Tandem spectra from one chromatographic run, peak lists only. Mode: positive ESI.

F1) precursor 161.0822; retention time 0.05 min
161.0825 999
120.0558 888
93.0448 616
121.0636 277
96.0445 243
119.0605 222
134.0714 198
95.0605 183
79.0294 131
111.0554 101
92.0495 90
108.0557 73
107.0604 55
119.0340 45
136.0509 41
105.0702 39
94.0400 33
105.0448 33
94.0528 32
144.0556 31
146.0582 27

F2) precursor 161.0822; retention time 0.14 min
161.0826 999
120.0557 825
93.0448 569
121.0635 267
96.0444 263
119.0605 201
95.0604 160
134.0714 151
79.0294 109
111.0554 101
92.0496 99
119.0340 69
108.0558 66
107.0606 59
136.0506 46
80.0497 39
105.0449 24
94.0529 24
105.0700 20
94.0402 20
101.0233 19
133.1015 19

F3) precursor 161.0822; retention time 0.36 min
161.0825 999
120.0557 859
93.0448 555
121.0635 245
96.0445 197
119.0606 176
134.0715 167
95.0604 149
111.0553 87
79.0294 86
119.0337 76
92.0492 75
108.0557 72
107.0604 67
136.0507 42
105.0701 41
94.0401 38
80.0497 35
105.0446 33
110.0602 22
143.0343 21
144.0560 21

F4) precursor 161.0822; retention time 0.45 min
161.0826 999
120.0557 844
93.0449 600
121.0636 287
96.0445 236
119.0605 193
134.0714 172
95.0605 152
111.0555 103
92.0497 98
79.0294 98
108.0558 56
119.0341 56
133.1016 42
107.0608 40
105.0700 37
94.0402 36
105.0449 34
80.0499 31
136.0511 21
94.0528 19
143.0339 19

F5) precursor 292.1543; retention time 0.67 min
292.1548 999
274.1442 77
274.1087 18
96.0806 15
246.1493 14
232.1337 11
275.1402 11
230.1543 10
256.1332 10
228.1389 10
176.1437 8
192.1019 7
162.0911 7
218.1186 7
174.1281 6
110.0967 6
160.1121 6
248.1649 5

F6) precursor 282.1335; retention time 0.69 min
282.1337 999
236.1284 289
178.0864 152
224.0921 141
194.1177 112
151.0756 88
149.0963 84
240.1233 61
191.1069 59
160.0759 34
222.1124 30
107.0856 23
105.0698 23
176.1070 22
218.1181 21
246.1321 20
94.0653 19
132.0809 18
264.1188 18
206.0816 17
111.0805 16
172.0607 15

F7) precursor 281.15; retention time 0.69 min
281.1505 999
263.1390 229
245.1287 212
263.1044 26
237.1243 18
193.1343 15
163.0871 14
207.1142 13
136.0760 12
219.1140 12
120.0810 11
219.1495 11
123.0795 10
251.0679 9
147.0920 9
245.0899 7

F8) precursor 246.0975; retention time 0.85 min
246.0973 999
200.0919 281
152.0709 167
210.0764 100
182.0814 76
154.0865 63
146.0814 52
198.0763 51
136.0759 49
172.0605 43
168.0658 41
228.0869 36
122.0602 34
86.0966 31
164.0708 30
124.0759 28
140.0707 27
231.0742 23
169.0737 21
180.0655 20
150.0553 18
94.0653 18

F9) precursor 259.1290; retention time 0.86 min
259.1287 999
244.1055 220
184.0845 123
213.0874 75
223.1081 51
84.0810 50
185.0921 32
86.0964 30
212.0786 28
129.1023 23
241.1178 16
170.0810 15
151.0865 13
84.0446 12
199.1080 12
211.1084 11
208.0848 8
110.0602 5
214.0951 5

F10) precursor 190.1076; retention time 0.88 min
101.0598 999
112.0758 258
190.1075 148
144.1020 119
158.0809 23

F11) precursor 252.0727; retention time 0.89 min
252.0724 999
162.0776 566
136.0619 401
192.0517 334
234.0618 192
188.0569 178
206.0674 176
86.0966 38
148.0621 37
234.1110 35
84.0810 33
104.1069 25
129.1019 21
206.1172 15
137.0460 13

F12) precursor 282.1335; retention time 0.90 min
282.1340 999
236.1281 214
224.0922 113
178.0866 102
194.1179 93
149.0963 78
151.0756 70
240.1233 56
191.1063 50
218.1183 31
264.0869 31
176.1068 25
160.0758 25
132.0808 24
222.1133 23
264.1232 23
85.0285 13
134.0277 12
84.0809 11
133.0645 11
105.0702 10
86.0967 10

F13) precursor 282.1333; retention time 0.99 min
282.1337 999
236.1283 246
178.0864 130
224.0922 113
194.1175 106
151.0755 81
149.0964 78
240.1233 55
191.1071 42
222.1126 29
160.0762 27
264.1242 24
218.1180 23
132.0809 21
176.1073 21
206.0814 19
107.0854 18
131.0856 18
264.0884 17
164.0705 16
94.0653 15
105.0699 15

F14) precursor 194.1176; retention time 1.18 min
194.1178 999
135.0441 399
176.1068 30
142.9783 30
170.9727 26
107.0494 25
150.0913 20
176.0708 17
149.0601 17
86.0964 14
166.0864 14
148.0758 14
141.9704 8

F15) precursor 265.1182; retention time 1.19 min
265.1193 999
247.1080 284
86.0965 28
230.0817 28
221.1292 25
145.0689 25
229.0990 21
135.0811 18
219.1156 13
204.1026 13
202.0860 13
219.1378 12
181.0865 12
247.1461 12
173.0963 11
163.0753 11
173.0598 11
131.0853 11
205.1217 11
248.0914 10
205.0987 10
187.1117 10

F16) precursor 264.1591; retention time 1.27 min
264.1596 999
144.0656 135
246.1127 31
190.0722 16
246.1490 12
218.1179 12
218.0815 9
220.1335 8

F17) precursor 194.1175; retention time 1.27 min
194.1177 999
135.0441 384
170.9733 37
176.1065 33
150.0914 25
142.9780 24
176.0704 21
107.0490 20
149.0596 18
148.0755 14
166.0862 13
141.9707 9
179.0947 9
86.0965 8

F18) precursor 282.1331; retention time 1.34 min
282.1343 999
236.1282 239
224.0920 129
178.0863 109
194.1181 94
151.0757 69
264.0871 62
240.1240 59
149.0963 53
191.1066 47
150.0776 39
264.1239 39
222.1122 38
264.1616 36
120.0806 22
218.1186 21
246.1331 18
176.1067 17
110.0601 16
84.0811 16
94.0650 16
131.0855 15

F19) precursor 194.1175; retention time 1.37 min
194.1177 999
135.0441 342
150.0914 53
176.1068 34
107.0491 30
170.9730 27
108.0807 21
122.0964 17
142.9786 16
166.1226 15
106.0650 13
166.0863 13
149.0599 7
148.1120 7
176.0700 7
141.9702 7

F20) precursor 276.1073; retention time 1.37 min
138.0551 999
126.0550 194
144.0656 189
168.0656 170
186.0765 113
96.0443 74
98.0601 67
84.0446 46
129.1023 26
97.0284 24

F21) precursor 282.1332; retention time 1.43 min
282.1342 999
236.1281 254
224.0922 127
194.1176 119
178.0862 118
151.0753 86
149.0965 79
240.1239 48
264.1239 46
222.1130 41
264.1607 40
160.0760 38
264.0870 35
191.1067 33
105.0698 20
121.0842 20
120.0810 19
176.1070 18
214.1071 18
164.0705 16
218.0811 16
246.1116 16

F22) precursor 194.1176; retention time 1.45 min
194.1177 999
135.0441 334
150.0915 45
176.1068 30
170.9735 25
107.0494 21
176.0698 18
108.0809 15
106.0651 15
148.0757 15
122.0966 12
142.9780 12
86.0965 11
166.1233 11
141.9699 10

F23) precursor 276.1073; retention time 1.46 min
138.0551 999
144.0657 189
126.0551 157
168.0657 149
186.0763 120
98.0601 61
96.0443 47
84.0445 37
109.0284 27
127.0388 20

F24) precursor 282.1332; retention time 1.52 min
282.1339 999
236.1283 254
178.0865 141
224.0920 114
194.1178 107
151.0753 99
149.0963 69
264.1209 58
240.1232 58
191.1068 48
176.1075 31
222.1132 29
160.0761 28
218.1183 27
105.0700 27
107.0858 24
111.0804 24
246.1130 23
190.1225 19
94.0651 19
119.0857 12
109.0648 12

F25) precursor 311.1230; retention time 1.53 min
311.1237 999
293.1127 669
86.0965 345
265.1193 193
136.0762 166
294.0976 145
275.1015 134
293.1519 132
126.0550 116
247.1055 109
232.0974 94
293.0770 62
220.0971 52
206.0817 52
248.0922 52
222.1133 51
204.1017 51
276.0875 49
266.1021 48
124.0760 46
249.1246 45
198.0757 42

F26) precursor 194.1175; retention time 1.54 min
194.1176 999
135.0441 282
176.1069 29
170.9734 22
107.0493 22
121.0889 15
86.0964 13
176.0700 12
142.9782 11
152.0567 10
135.0800 10
149.0597 10
148.0756 9
120.0807 8
107.0855 8
166.0859 8
152.0696 6

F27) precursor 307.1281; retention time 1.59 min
307.1293 999
289.1181 190
245.1290 55
261.1225 35
289.0820 31
271.1062 24
263.1400 24
279.1338 21
289.1505 20
191.1059 12
157.1015 11
290.1028 10
246.1118 10
131.0858 10
247.1087 9
263.1783 8
161.0962 8
243.1140 8
244.0950 8
185.0954 8
159.0811 7
88.0759 7

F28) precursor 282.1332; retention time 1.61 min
282.1337 999
236.1282 289
178.0863 148
224.0919 121
194.1180 102
149.0961 80
151.0756 75
240.1231 50
191.1065 43
264.1206 40
218.1178 35
160.0759 34
222.1129 33
132.0808 24
105.0701 23
176.1074 21
264.0862 19
131.0856 17
111.0804 17
80.0496 16
206.0812 15
107.0853 13

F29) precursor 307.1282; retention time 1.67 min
307.1292 999
289.1175 203
245.1284 50
271.1078 30
263.1395 26
261.1210 23
229.0978 21
289.0833 17
289.1461 12
243.1140 11
171.1173 9
119.0856 8
131.0858 8
246.1130 8
215.1072 7
233.1536 7
137.0596 7
265.1201 7
201.0901 7
95.0489 7
261.1489 6
81.0703 6

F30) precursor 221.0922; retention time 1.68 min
175.0869 999
221.0933 473
158.0602 346
130.0652 170
203.0823 135
157.0764 95
132.0447 80
204.0664 35
203.1212 31
161.0962 27
176.0705 25
175.1118 24

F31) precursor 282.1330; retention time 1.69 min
282.1336 999
236.1283 289
224.0921 145
178.0864 145
194.1177 105
151.0756 93
149.0963 82
240.1235 64
191.1068 54
160.0759 38
264.1221 35
222.1127 35
105.0698 30
176.1073 27
131.0854 23
218.1178 23
132.0806 22
107.0857 21
94.0651 19
111.0807 18
206.0810 16
164.0710 14

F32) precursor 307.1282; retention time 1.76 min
307.1290 999
289.1177 198
245.1294 54
261.1219 28
271.1102 27
263.1397 21
243.1124 16
289.1481 13
289.0829 9
173.0959 8
163.0751 8
218.1182 8
145.1009 8
189.0906 8
159.0808 7
261.1477 7
290.1024 7
261.0851 7
119.0854 6
243.1357 6
110.0601 6
109.0650 6

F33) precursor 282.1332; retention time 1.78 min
282.1337 999
236.1284 301
178.0864 146
224.0922 136
194.1177 109
151.0755 91
149.0963 82
240.1233 62
191.1067 56
222.1129 33
160.0758 31
264.1203 31
218.1184 26
132.0811 25
176.1075 25
105.0699 24
107.0856 21
206.0821 20
94.0651 18
111.0807 16
190.1220 16
264.0898 15

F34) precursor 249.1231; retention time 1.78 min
249.1236 999
187.1233 242
231.1138 168
158.0966 66
172.0994 60
202.0863 50
232.1330 31
231.1500 27
144.0809 26
213.1019 24
231.0759 23
203.1181 21
160.0756 17
175.1108 14
162.0919 9
204.1020 9
205.1339 8
150.0573 8
175.0753 8
104.0528 7
156.0769 7
95.0492 7

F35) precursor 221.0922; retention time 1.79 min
175.0870 999
221.0940 426
158.0603 360
130.0653 169
203.0828 115
132.0445 100
157.0764 96
203.1201 66
204.0654 48
177.1027 47
175.1111 40
147.0800 31
176.0705 28
94.0649 27
161.0960 26
119.0854 23
137.0598 20

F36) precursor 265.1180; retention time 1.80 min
265.1195 999
247.1084 218
221.1304 42
248.0923 42
247.1435 37
229.0979 33
219.1141 32
84.0810 30
86.0967 29
203.1185 26
247.0716 21
163.0756 21
220.0972 15
202.0862 14
201.1276 13
191.1055 13
201.0544 13
204.1022 13
187.1122 12
201.0904 12
191.0701 11
159.1164 11

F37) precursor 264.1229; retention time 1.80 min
264.1236 999
246.1119 109
218.1177 42
196.0970 24
247.1079 22
246.1508 21
220.1338 20
160.1125 19
204.1024 17
236.1278 15
202.1226 10
200.1081 8
190.0870 6
124.0757 6
84.0810 6
218.0815 6
228.1018 6
222.1121 5
86.0601 5
162.0912 5
110.0606 5

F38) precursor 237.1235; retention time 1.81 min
237.1236 999
120.0810 407
219.1124 153
164.0708 119
146.0602 116
219.0769 65
191.1204 50
191.0817 48
86.0964 40
220.0968 35
149.0961 35
177.0904 33
138.1027 32
138.0546 31
175.1228 30
193.0975 30
213.9224 25
84.0808 17
173.0960 16
191.1436 15
192.1025 15
110.0600 15

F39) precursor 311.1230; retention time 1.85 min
311.1241 999
136.0758 738
293.1127 472
153.1024 402
265.1201 220
293.1561 211
248.0915 171
275.1023 159
182.0815 133
124.0758 132
294.0964 124
165.0547 122
204.1023 116
123.0798 115
251.1030 97
122.0714 93
247.1078 91
276.0871 88
266.1018 85
249.1226 84
131.0857 81
159.0811 81

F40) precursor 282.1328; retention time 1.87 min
282.1336 999
236.1283 282
178.0864 139
224.0921 129
194.1177 108
151.0755 90
149.0963 80
240.1231 65
191.1067 58
160.0757 33
222.1125 31
132.0809 22
105.0699 22
218.1179 22
176.1072 22
264.1210 21
111.0805 18
131.0856 17
107.0855 17
80.0498 16
94.0652 16
190.1227 15

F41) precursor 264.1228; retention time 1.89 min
264.1236 999
246.1122 121
218.1173 36
160.1124 28
196.0973 25
222.1124 14
174.1281 13
200.1075 13
202.1230 13
246.1510 12
204.1012 9
236.1285 7
246.0908 7
204.0651 6
247.1089 6
220.1337 6
219.1140 6
228.1028 6
190.0864 5

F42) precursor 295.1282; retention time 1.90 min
295.1291 999
277.1182 365
249.1225 86
277.0817 84
259.1076 60
278.1032 54
231.1129 54
232.0975 53
277.1532 49
233.1288 48
161.0963 41
86.0967 37
137.0951 35
120.0807 33
233.0922 32
260.0921 32
231.1382 31
250.1074 31
249.0891 21
188.1069 20
138.0914 19
203.0698 19

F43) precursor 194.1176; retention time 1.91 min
194.1176 999
135.0441 391
176.1070 46
147.1169 35
166.0863 33
107.0493 28
176.0708 24
148.1116 17
148.0759 17
177.1035 16
170.9725 14
86.0966 11
162.0547 8

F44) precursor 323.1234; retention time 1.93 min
323.1240 999
305.1129 284
261.1237 108
287.1021 83
305.1484 78
277.1172 77
259.1064 68
306.0969 64
243.1149 59
260.0922 38
279.1325 34
122.0601 34
263.1010 34
216.1028 32
278.1020 31
234.1134 30
218.0814 27
187.0744 26
161.0959 26
136.0758 17
143.0854 17
305.0780 17

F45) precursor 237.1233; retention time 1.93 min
237.1242 999
120.0809 978
219.1114 126
219.0804 72
138.1026 55
220.0965 46
147.0918 40
191.1185 34
175.0868 33
177.0911 33
192.1019 29
121.0651 29
195.0769 28
193.0981 28
149.0964 27
191.1059 27
173.0960 25
178.0860 25
135.0806 24
131.0851 24
163.0756 20
84.0812 20

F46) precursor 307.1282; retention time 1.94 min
307.1294 999
289.1179 301
245.1293 62
261.1226 54
289.0805 44
289.1518 39
263.1390 37
290.1023 32
247.1094 28
243.1121 24
229.0974 24
271.1054 22
218.1196 17
201.1035 13
124.0757 13
215.1055 12
262.1067 12
157.1012 12
261.1493 11
122.0607 11
136.0756 11
271.1335 11

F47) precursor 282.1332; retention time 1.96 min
282.1335 999
236.1284 302
178.0864 150
224.0921 145
194.1177 112
151.0755 100
149.0963 91
191.1068 66
240.1232 61
160.0759 38
222.1127 30
218.1180 26
132.0808 23
176.1071 23
107.0856 22
105.0699 22
206.0814 19
131.0856 19
264.1231 19
111.0805 19
94.0652 17
80.0496 15

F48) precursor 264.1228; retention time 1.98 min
264.1233 999
246.1124 103
218.1177 45
160.1122 36
222.1117 16
200.1072 13
247.1081 12
246.1507 12
204.1026 11
220.1338 10
228.1034 9
246.0757 8
190.0863 5
202.1229 5
218.0822 5

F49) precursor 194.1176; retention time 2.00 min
194.1177 999
135.0442 400
176.1071 81
147.1169 76
166.0863 63
148.1122 30
107.0492 24
176.0707 22
148.0753 17
170.9735 17
177.1029 11
91.0542 11
162.0553 10
149.0794 10
149.0598 9

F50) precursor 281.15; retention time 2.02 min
281.1502 999
245.1288 219
263.1392 204
136.0758 134
263.1032 62
182.0815 41
221.0934 37
148.1124 29
165.0547 20
235.1118 20
136.0621 19
219.1139 17
264.0864 16
235.1446 15
264.1236 15
162.0414 15
207.1135 13
218.0814 11
119.0491 11
237.1241 10
177.1030 10
245.0906 10

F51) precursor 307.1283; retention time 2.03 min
307.1295 999
289.1181 195
245.1292 115
261.1225 48
263.1403 47
289.1532 44
289.0827 39
271.1075 35
262.1066 27
145.1010 19
290.1010 19
122.0600 18
124.0759 18
84.0809 17
136.0760 12
245.0920 11
243.1373 11
176.1080 11
247.1096 11
215.1064 10
218.0809 10
109.0650 10

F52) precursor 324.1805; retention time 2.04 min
324.1808 999
163.0617 240
306.0988 51
278.1053 28
306.1377 27
260.0928 23
288.0880 23
307.1277 18
130.0498 17
264.1600 16
279.1077 15
306.1719 13
216.1025 13
84.0446 8
124.0762 8
208.0830 7
307.0935 7
296.1342 7
288.1250 7
86.0966 6
112.0758 6
99.0446 6

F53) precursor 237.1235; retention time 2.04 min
237.1239 999
219.1138 207
219.0766 61
220.0963 52
120.0808 49
191.1198 35
209.1290 31
122.0600 29
177.1028 28
140.0707 27
193.0973 26
177.0905 24
191.0820 23
193.1339 23
192.0654 22
135.0806 22
175.1225 21
201.1031 21
149.0960 20
86.0967 20
84.0807 18
192.1021 12

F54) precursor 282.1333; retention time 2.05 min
282.1338 999
236.1283 276
224.0922 137
178.0863 128
194.1179 109
151.0756 99
149.0963 68
191.1066 66
240.1233 60
264.0848 53
246.1320 50
218.1180 39
264.1230 35
136.0758 30
222.1124 28
132.0806 27
105.0702 27
160.0758 27
107.0854 26
222.1499 24
237.1243 22
94.0652 22

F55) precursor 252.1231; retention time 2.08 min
234.1127 999
252.1237 894
178.0864 302
234.0777 112
206.0821 79
206.1169 73
86.0966 73
152.0708 70
235.1087 50
164.1437 49
84.0810 48
129.1022 47
104.1070 47
162.0913 46
192.1021 43
234.1505 42
207.1129 39
188.1073 36
160.0760 34
162.0779 31
208.0961 28
206.1545 26

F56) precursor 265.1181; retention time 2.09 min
265.1192 999
247.1080 340
247.1441 95
219.1152 84
221.1290 60
84.0809 40
86.0966 36
201.1026 36
247.0708 35
229.0974 33
203.1179 29
248.0911 28
159.1171 27
176.1071 24
159.0808 23
173.1081 22
163.0756 22
220.0968 22
175.0755 20
174.0913 19
219.1362 14
219.0663 14

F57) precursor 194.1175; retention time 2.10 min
194.1178 999
135.0442 352
176.1072 124
148.1119 51
176.0709 33
107.0493 28
166.0862 23
148.0763 20
142.9785 10
149.0595 9

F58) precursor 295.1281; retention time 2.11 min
295.1291 999
277.1182 277
233.1286 79
259.1077 71
249.1233 59
277.0816 58
277.1533 54
278.1022 45
231.1129 45
86.0967 41
232.0966 39
233.0923 32
250.1073 31
179.0565 31
161.0959 25
235.1094 23
84.0809 23
124.0760 22
110.0603 22
249.0877 21
203.1059 19
136.0760 14

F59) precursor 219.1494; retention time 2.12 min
160.0759 999
219.1494 894
132.0807 70
132.0445 41
171.0587 23
120.0811 22
176.0818 22
118.0655 21
138.0917 20

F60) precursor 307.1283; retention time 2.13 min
307.1295 999
289.1181 193
245.1288 83
263.1395 64
261.1230 60
289.1537 43
289.0805 34
243.1123 31
219.1129 27
271.1083 27
290.1033 23
124.0758 22
262.1082 21
217.1345 21
122.0600 21
173.0966 20
122.0708 19
244.0970 19
201.0890 18
88.0758 12
246.1118 12
131.0856 11

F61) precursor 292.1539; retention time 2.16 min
292.1546 999
274.1435 204
96.0809 63
110.0966 39
274.1108 26
256.1333 22
228.1385 21
119.0860 16
246.1129 16
246.1500 15
275.1400 14
221.0921 12
84.0811 11
176.1436 10
83.0733 10
162.0917 10
214.0862 6
232.1341 5
191.0710 5
180.1023 5

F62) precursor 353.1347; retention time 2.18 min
335.1232 999
309.1440 918
353.1341 822
138.0551 584
307.1273 328
317.1106 239
292.1176 235
289.1148 206
291.1340 164
263.1392 150
264.1234 132
246.1120 132
336.1060 131
290.1012 126
293.1125 126
223.1083 118
198.0759 115
201.0900 112
271.0983 104
335.0829 102
120.0448 100
275.1008 98

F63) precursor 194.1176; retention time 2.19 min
194.1181 999
135.0442 358
176.1071 151
148.1121 30
166.0864 25
124.0504 24
176.0715 24
107.0490 21
86.0967 16
170.9731 15
148.0759 13
80.0496 11
134.0962 11

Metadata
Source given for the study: environmental samples
Acquired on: Q Exactive
Study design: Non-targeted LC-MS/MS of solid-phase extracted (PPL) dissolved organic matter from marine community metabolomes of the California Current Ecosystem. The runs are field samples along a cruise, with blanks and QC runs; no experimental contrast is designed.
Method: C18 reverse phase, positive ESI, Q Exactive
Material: seawater dissolved organic matter
Extract: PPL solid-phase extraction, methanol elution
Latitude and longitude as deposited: 34.85 N, 121.42 W
Title: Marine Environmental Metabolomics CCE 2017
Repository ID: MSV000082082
